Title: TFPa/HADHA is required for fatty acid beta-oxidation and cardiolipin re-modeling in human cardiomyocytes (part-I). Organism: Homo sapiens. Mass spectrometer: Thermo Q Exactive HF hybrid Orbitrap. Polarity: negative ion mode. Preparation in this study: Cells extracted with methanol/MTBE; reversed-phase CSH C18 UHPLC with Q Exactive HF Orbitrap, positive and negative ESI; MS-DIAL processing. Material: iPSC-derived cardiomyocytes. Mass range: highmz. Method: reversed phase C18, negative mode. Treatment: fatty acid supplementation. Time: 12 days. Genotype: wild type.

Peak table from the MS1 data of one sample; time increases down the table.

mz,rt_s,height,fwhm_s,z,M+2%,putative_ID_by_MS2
1494.0243,315,1.9e5,3,-,-,
1245.0242,315,1.6e5,2,1,33,
1542.1274,316,4.4e5,3,1,55,
1564.0928,316,3.2e5,5,1,49,
1482.1377,316,4.4e5,1,-,-,
1599.2121,316,3.1e5,3,1,46,
1495.0289,316,2.0e5,3,1,-,
1479.1275,317,3.0e6,2,1,45,
1558.1205,317,2.1e6,2,1,53,
1516.0744,317,5.9e5,2,1,49,
1590.1082,317,5.2e5,2,1,49,
1538.0770,317,2.7e5,3,1,93,
1493.1162,317,2.1e5,3,1,15,
1395.0658,317,1.9e5,3,1,39,
1571.1764,317,1.6e5,3,-,-,
1271.0416,317,1.5e5,3,-,-,
1498.0644,317,1.4e7,3,1,48,
1520.0410,317,2.1e5,2,1,57,
1456.0754,317,4.1e5,5,-,-,
1523.1796,318,2.1e5,2,1,45,
1602.1675,318,4.1e5,3,1,52,
1524.0794,318,3.7e5,4,-,-,
1576.1452,318,2.3e5,4,1,-,
1348.0772,318,1.6e5,3,1,-,
1574.1353,319,2.5e5,4,1,-,
1482.0913,319,6.9e6,3,1,46,
1526.1385,319,4.7e6,3,1,46,
1448.0494,319,6.7e5,2,1,49,
1457.0787,319,3.6e5,5,-,-,
1525.0825,319,3.6e5,4,-,-,
1512.1220,320,1.3e6,3,1,43,
1608.1394,320,1.6e5,3,1,52,
1522.1095,320,1.5e5,4,1,-,
1432.0756,320,6.4e5,3,1,44,
1628.1840,320,1.8e5,3,1,54,
1272.0442,320,1.6e5,3,-,-,
1538.1387,321,8.5e5,2,1,47,
1271.0407,321,1.7e5,3,-,-,
1552.1538,322,2.8e6,2,1,48,
1508.1060,322,7.8e5,6,1,72,
1458.0894,322,5.4e5,3,1,47,
1511.1197,323,3.4e5,4,-,-,
1578.1681,324,2.2e7,3,1,49,
1564.1535,324,2.9e6,4,1,48,
1526.1162,324,1.2e6,3,1,50,
1660.1724,324,2.2e5,5,1,50,
1550.1178,324,2.0e5,3,1,-,
1496.1068,325,1.8e5,3,1,39,
1628.1835,326,2.2e6,3,1,-,
1614.1679,327,4.9e5,3,1,-,
1604.1830,327,1.3e6,3,1,51,
1590.1696,327,3.6e5,6,1,52,
1330.0663,328,1.9e6,2,1,40,
1286.0406,328,1.8e6,3,1,44,
1654.2003,328,1.5e6,2,1,55,
1630.1963,328,1.3e6,9,-,-,
1304.0510,328,1.0e6,3,1,36,
1274.0406,328,6.1e5,2,1,38,
1678.2000,328,6.0e5,3,1,71,
1640.1858,328,5.2e5,3,1,51,
1228.0202,328,4.3e5,2,1,36,
1602.1468,328,3.3e5,3,1,-,
1664.1847,328,2.3e5,2,1,63,
1558.1203,328,1.9e5,3,1,-,
1576.1371,328,1.8e5,4,1,-,
1260.0245,328,1.4e5,3,1,-,
1534.1211,328,3.3e5,4,-,-,
1262.0405,329,1.3e6,3,1,37,
1535.1245,329,3.4e5,3,1,-,
1254.0361,330,2.0e6,2,1,35,
1510.1214,330,4.9e5,4,1,53,
1476.1021,331,5.3e5,3,1,46,
1442.0593,331,2.0e5,3,1,-,
1434.0550,331,6.6e5,3,1,42,C78H151N2O16P2-
1444.1272,331,2.6e5,3,1,45,
1638.2055,331,2.0e5,3,1,-,
1584.1200,331,1.7e5,6,1,-,
1502.1173,332,2.0e6,3,1,48,
1631.2026,332,1.2e6,7,1,24,
1616.1836,332,5.7e5,7,1,50,
1522.1212,332,2.1e5,3,1,47,
1484.0703,334,1.7e6,3,1,-,
1494.1437,334,3.9e5,2,1,53,
1552.1318,334,4.9e6,3,1,49,
1526.1169,334,4.5e5,4,1,-,
1634.1290,334,1.6e5,2,1,60,
1578.1460,334,5.2e5,4,1,47,
1492.0745,334,3.5e5,4,1,-,
1504.0770,334,2.9e5,2,1,65,
1534.0854,334,1.6e7,3,1,47,
1330.0664,334,1.4e6,3,1,42,
1306.0630,334,1.9e5,4,-,-,
1510.0860,337,3.7e6,4,1,46,
1484.1062,337,1.2e6,3,1,72,
1560.0993,337,9.6e5,4,1,47,
1556.0638,337,5.5e5,4,1,55,
1586.1378,337,1.5e5,5,1,-,
1460.1080,338,4.3e5,3,1,-,
1532.0663,338,2.9e5,3,1,-,
1539.1561,338,1.5e5,4,-,-,
1544.1070,339,1.4e5,2,1,-,
1468.1017,339,2.9e5,4,1,-,
1518.0881,339,8.4e5,5,1,-,
1516.0694,339,3.0e5,4,1,-,
1538.1474,339,2.1e5,6,-,-,
1547.1623,340,2.7e5,5,-,-,
1333.8356,340,2.4e5,4,1,-,
1502.0959,340,9.1e6,3,1,48,
1494.0919,340,4.4e6,3,1,46,
1520.1004,340,6.6e5,5,1,-,
1524.0720,340,5.5e5,4,1,99,
1488.1020,340,3.0e5,7,1,-,
1537.1400,340,2.8e5,5,-,-,
1279.0672,341,8.0e5,3,1,39,
1476.0800,341,5.4e5,3,1,51,
1536.1362,341,2.6e5,5,-,-,
1522.1052,341,1.7e5,3,-,-,
1303.0663,341,1.4e5,3,1,90,
1287.0724,342,5.2e6,3,1,38,
1462.1225,342,2.4e5,3,1,45,
1470.1281,342,1.1e6,3,1,48,
1544.1424,342,6.8e5,3,1,60,
1261.0565,342,2.6e5,3,1,38,
1562.1528,342,9.1e5,3,1,52,
1554.1332,342,2.2e5,6,1,-,
1496.1441,343,7.6e5,3,-,-,
1528.1092,343,6.6e5,4,1,50,
1313.0874,343,3.9e5,3,1,41,
1590.1883,343,1.9e5,4,1,-,
1570.1564,343,1.6e5,3,1,-,
1497.1472,345,6.8e5,4,-,-,
1588.1700,345,2.5e5,3,1,-,
1616.2211,345,2.1e5,3,-,-,
1525.1788,345,1.4e5,3,-,-,
1617.2244,345,2.1e5,3,1,43,
1522.1590,345,6.1e5,3,1,57,
1420.1126,346,4.3e5,3,1,44,
1550.2098,346,3.6e5,3,1,47,
1289.8463,346,2.0e5,4,1,32,
1536.2015,346,1.9e5,2,1,48,
1427.0669,346,1.4e5,7,-,-,
1531.1272,346,1.6e5,4,-,-,
1498.1540,347,5.1e5,7,1,35,
1328.0873,347,1.8e5,3,1,-,
1263.8311,348,3.9e6,3,1,31,
1226.0411,348,3.7e5,2,1,33,
1345.8337,348,1.9e5,3,1,29,
1446.1288,348,5.3e5,2,1,43,
1376.0481,348,3.0e5,3,1,36,
1477.0759,348,1.5e5,4,-,-,
1538.1471,348,1.5e5,2,-,-,
1513.1407,348,1.4e5,5,1,58,
1424.0463,349,3.6e5,3,1,62,
1402.0639,349,2.5e6,3,1,41,C78H151N2O14P2-
1494.0876,349,3.0e5,3,1,-,
1492.0741,349,1.6e5,2,1,-,
1252.0565,350,3.0e6,4,1,36,
1470.0897,350,9.7e5,3,1,41,
1474.0596,350,4.4e5,3,1,51,
1320.0819,350,4.4e5,3,1,39,
1546.1403,350,4.1e5,5,1,55,
1453.0837,350,7.7e6,3,1,-,
1302.0717,350,6.0e6,2,1,40,
1544.1019,350,3.0e5,4,1,-,
1290.0714,350,2.8e5,2,1,40,
1542.0849,350,1.5e5,4,1,-,
1502.0950,352,2.4e7,2,1,48,
1452.0806,352,8.2e6,3,-,-,
1520.1044,352,2.3e6,3,1,45,
1455.0912,352,1.3e6,5,1,-,
1397.0823,352,3.1e5,2,1,55,
1502.3206,352,1.5e5,2,1,49,
1497.1133,352,1.5e5,5,-,-,
1528.1094,352,2.5e6,3,1,53,
1524.0742,352,7.1e5,5,1,56,
1428.0787,352,5.8e5,2,1,40,
1482.1069,352,2.0e5,4,1,22,
1478.0959,353,3.9e6,4,1,48,C84H155N2O14P2-
1588.1670,354,6.2e5,4,1,58,
1562.1515,354,2.2e5,3,1,-,
1509.1746,354,9.1e5,3,1,54,
1301.0873,354,1.8e5,3,-,-,
1550.0910,354,1.6e5,3,1,44,
1500.0761,355,3.1e5,3,1,-,
1535.1906,355,2.9e5,3,1,53,
1565.1689,355,2.1e5,3,1,39,
1485.1754,355,4.4e5,3,1,53,
1353.8618,355,1.9e5,3,1,34,
1539.1454,356,2.0e5,10,-,-,
1579.2401,357,1.7e5,2,1,53,
1464.1338,357,1.7e5,3,1,33,
1488.1374,358,7.8e5,4,1,50,
1512.1337,358,5.1e5,4,1,-,
1568.1868,358,3.5e5,3,1,36,
1515.1560,359,4.8e5,4,1,-,
1609.2204,359,3.7e5,4,1,-,
1631.2708,359,2.1e5,3,1,57,
1595.2084,359,2.0e5,3,1,-,
1537.2066,359,1.9e5,3,1,-,
1608.2182,360,4.0e5,4,-,-,
1594.2049,360,2.1e5,3,-,-,
1540.1669,360,2.4e5,9,1,-,
1605.2334,360,3.0e5,3,1,60,
1522.1210,360,2.4e5,2,1,49,
1657.2850,361,3.1e5,3,1,58,
1643.2652,361,1.7e5,4,1,53,
1579.2171,361,1.6e5,3,1,56,
1590.1466,362,3.7e5,4,1,55,
1634.2311,362,2.2e6,3,1,56,
1582.1793,362,2.2e6,4,1,53,
1564.1311,362,4.9e5,3,1,52,
1345.1133,362,2.7e5,2,1,42,
1319.0981,362,2.3e5,2,1,42,
1538.1398,362,2.0e5,10,-,-,
1664.1802,362,1.6e5,4,1,62,
1716.2361,362,1.5e5,4,1,-,
1556.1636,362,1.5e6,4,1,49,
1620.2156,362,1.1e6,4,1,54,
1703.2224,362,1.9e5,5,-,-,
1702.2188,363,2.0e5,5,-,-,
1661.2503,363,1.7e5,4,1,25,
1660.2475,364,1.6e5,4,-,-,
1488.1002,365,2.4e5,3,1,-,
1506.1487,365,1.3e6,3,1,46,
1588.1505,365,1.8e5,3,1,-,
1438.0869,366,9.1e5,3,1,39,
1460.0682,366,4.0e5,3,1,39,
1532.1598,367,3.6e5,8,1,45,
1494.0876,367,2.2e5,2,1,102,
1472.1068,367,4.9e5,2,1,44,
1486.0831,367,2.7e5,2,1,-,
1284.0828,367,2.6e5,2,1,38,
1464.1019,368,6.7e5,3,1,44,
1558.1795,368,2.1e5,5,1,49,
1522.1114,369,3.1e5,5,1,-,
1520.1018,369,5.1e5,5,-,-,
1498.1219,370,2.7e6,4,1,42,
1310.0981,370,2.0e6,3,1,41,
1318.1028,370,6.9e5,4,1,41,
1490.1177,371,5.6e6,3,1,44,
1335.8517,371,3.0e6,4,1,34,
1512.0980,371,1.0e6,5,1,50,
1521.1059,371,4.7e5,5,-,-,
1382.8603,371,4.1e5,4,1,16,
1566.1733,371,1.7e5,7,1,81,
1395.8729,371,1.5e6,4,1,36,
1516.1307,371,7.2e5,3,1,43,
1525.1400,371,6.7e5,3,-,-,
1524.1362,372,6.9e5,4,-,-,
1381.8568,372,5.1e5,4,-,-,
1526.1377,372,3.3e5,4,1,-,
1463.8612,372,1.5e5,4,1,36,
1309.8367,373,1.6e6,4,1,-,
1371.8265,373,1.1e6,4,1,80,
1369.8577,373,7.9e5,4,1,-,
1398.8507,373,4.0e5,4,1,29,
1355.8417,373,2.9e5,4,-,-,
1546.1191,373,2.3e5,4,1,66,
1538.1130,373,2.3e5,4,1,-,
1345.8130,373,6.6e5,3,1,66,
1311.8428,373,5.3e5,4,1,-,
1356.8448,373,2.1e5,4,1,-,
1524.1417,379,1.7e5,4,1,-,
1574.1484,379,1.5e5,4,1,81,
1558.1587,379,3.4e6,3,1,53,
1580.1395,379,1.2e6,4,1,53,
1550.1691,379,3.0e5,4,1,51,
1535.1563,379,1.6e5,4,1,-,
1532.1432,380,7.5e5,3,1,55,
1554.1220,380,2.6e5,4,1,58,
1526.1915,380,5.7e5,3,1,49,
1912.3541,381,2.8e5,3,-,-,
1914.3607,381,2.1e5,3,-,-,
1913.3575,381,3.2e5,3,-,-,
1343.1352,382,5.0e5,2,1,41,
1274.7986,383,2.0e5,4,1,27,
1260.7824,383,1.4e5,4,1,30,
1267.1047,384,2.0e5,3,1,38,
1406.0975,386,1.9e5,3,1,40,
1506.1244,386,1.5e5,6,1,-,
1432.1129,387,4.3e5,3,-,-,
1454.0946,387,2.9e5,3,1,44,
1533.1447,387,1.8e5,3,-,-,
1433.1165,387,3.7e5,3,1,-,
1532.1406,387,2.0e5,4,-,-,
1510.1579,388,3.3e5,4,1,42,
1480.1096,389,7.8e5,3,1,49,
1458.1286,389,1.5e6,3,1,46,
1548.1354,389,4.9e5,2,1,50,
1484.1418,389,2.4e5,6,1,-,
1508.1402,389,2.3e5,4,1,-,
1529.1611,389,1.6e5,2,-,-,
1526.1537,390,1.0e6,3,1,47,
1556.2448,390,2.1e5,3,1,51,
1594.1790,390,2.0e5,3,1,51,
1623.2401,391,1.6e5,2,1,-,
1541.2375,391,9.7e5,3,1,53,
1609.2635,391,6.9e5,3,1,54,
1517.2364,392,2.2e5,4,1,44,
1684.3684,393,1.3e6,4,1,64,
1670.3527,393,7.6e5,4,1,62,
1752.3552,393,2.4e5,4,1,62,
1567.2524,393,2.3e5,6,1,57,
1766.3710,393,1.7e5,4,1,71,
1658.3538,395,1.0e6,3,1,64,
1726.3409,395,1.9e5,4,1,69,
1644.3386,395,5.4e5,4,1,60,
1633.3415,395,2.6e5,3,1,-,
1740.3542,395,1.6e5,4,1,67,
1632.3388,396,2.6e5,3,-,-,
1635.3156,396,1.9e5,4,1,47,
1618.3247,396,1.5e5,3,1,57,
1590.2688,408,2.6e5,3,-,-,
1562.1895,408,1.8e5,3,1,-,
1592.2695,408,1.5e5,3,1,-,
1591.2710,409,2.7e5,3,-,-,
1373.8463,410,4.8e5,4,1,65,
1383.8750,410,3.3e5,4,1,36,
1400.8678,410,1.6e5,4,1,34,
1337.8695,410,1.7e6,4,1,34,
1397.8919,410,7.6e5,4,1,37,
1419.8738,410,2.0e5,4,1,35,
1465.8797,410,1.7e5,4,1,-,
1690.4064,434,2.1e5,3,1,44,
1688.4029,434,3.2e5,3,1,-,
1674.3860,434,1.9e5,3,1,60,
1419.9290,480,2.4e5,6,-,-,
1468.9369,480,1.8e5,6,-,-,
1417.9175,482,4.7e5,5,1,-,
1395.9345,482,1.5e6,5,1,40,
1496.9590,483,4.9e5,5,-,-,
1519.9654,483,2.8e5,3,1,46,
1578.9296,483,2.0e5,4,-,-,
1497.9778,483,1.1e6,5,1,-,
1551.9048,483,2.1e5,4,1,76,
1465.9124,484,2.0e5,4,-,-,
1579.9262,484,1.5e5,5,-,-,
1421.9499,484,1.7e7,4,1,41,
1471.9630,484,1.2e7,6,1,45,
1443.9311,484,4.1e6,4,1,43,
1493.9461,484,2.9e6,4,1,48,
1499.9880,484,5.0e5,4,1,-,
1525.9345,484,4.4e5,4,1,-,
1575.9512,484,2.8e5,4,1,64,
1501.8896,484,2.5e5,4,1,76,
1511.9178,484,1.9e5,3,1,38,
1569.9383,484,1.4e5,4,1,-,
1506.9227,485,1.5e5,4,1,-,
1607.9411,485,1.5e5,4,1,-,
1529.9091,486,2.6e5,3,1,-,
1433.9282,487,1.6e5,3,1,-,
1487.9304,488,1.7e5,6,-,-,
1466.9416,488,3.1e5,5,2,-,
1468.4436,488,3.0e5,4,1,25,
1468.9477,488,2.3e5,4,-,-,
1447.7516,489,9.3e5,4,1,-,
1547.8964,489,3.3e5,3,1,78,
1448.2397,489,3.0e5,4,2,-,
1432.9335,489,2.0e5,3,-,-,
1447.9645,489,1.3e8,4,1,43,
1448.1785,489,9.0e5,4,1,38,
1447.6886,489,2.7e5,5,-,-,
1485.9125,490,3.1e5,7,-,-,
1539.9343,490,2.1e5,3,-,-,
1447.6288,490,1.4e5,2,-,-,
1469.9451,491,1.4e7,7,1,-,
1551.9478,491,1.1e6,3,1,51,
1545.9298,491,7.5e5,6,1,33,
1537.9276,491,4.4e5,3,1,-,
1532.9401,491,3.1e5,3,-,-,
1627.9415,491,2.4e5,3,1,-,
1486.9216,491,2.3e5,7,-,-,
1534.9432,491,1.5e5,3,-,-,
1554.9279,492,5.2e5,8,-,-,
1491.9305,492,2.9e5,4,1,-,
1633.9566,492,2.1e5,3,1,65,
1533.9450,492,2.0e5,3,-,-,
1619.9386,492,1.9e5,3,-,-,
1520.9617,492,1.4e5,5,-,-,
1527.9070,492,4.8e5,3,1,62,
1555.9253,494,4.0e5,7,1,-,
1573.9491,494,1.6e5,6,-,-,
1519.9532,494,1.6e5,7,-,-,
1563.9488,494,1.7e5,5,-,-,
1473.9804,494,1.6e7,4,1,45,
1495.9616,494,4.6e6,5,1,47,
1578.9694,494,4.7e5,5,-,-,
1571.9508,494,2.4e5,4,1,-,
1659.9733,494,1.5e5,5,1,-,
1577.9671,495,5.0e5,5,-,-,
1580.9437,495,3.2e5,5,1,-,
1564.9523,495,1.7e5,5,-,-,
1558.9545,496,1.6e5,5,-,-,
1517.9436,496,1.8e5,5,1,-,
1579.9657,496,3.1e5,5,-,-,
1435.9658,497,3.7e5,5,1,45,
1371.9332,499,1.5e5,7,1,37,
1397.9490,502,1.4e6,5,1,39,
1521.9785,502,1.0e6,7,1,52,
1419.9319,502,4.3e5,5,1,-,
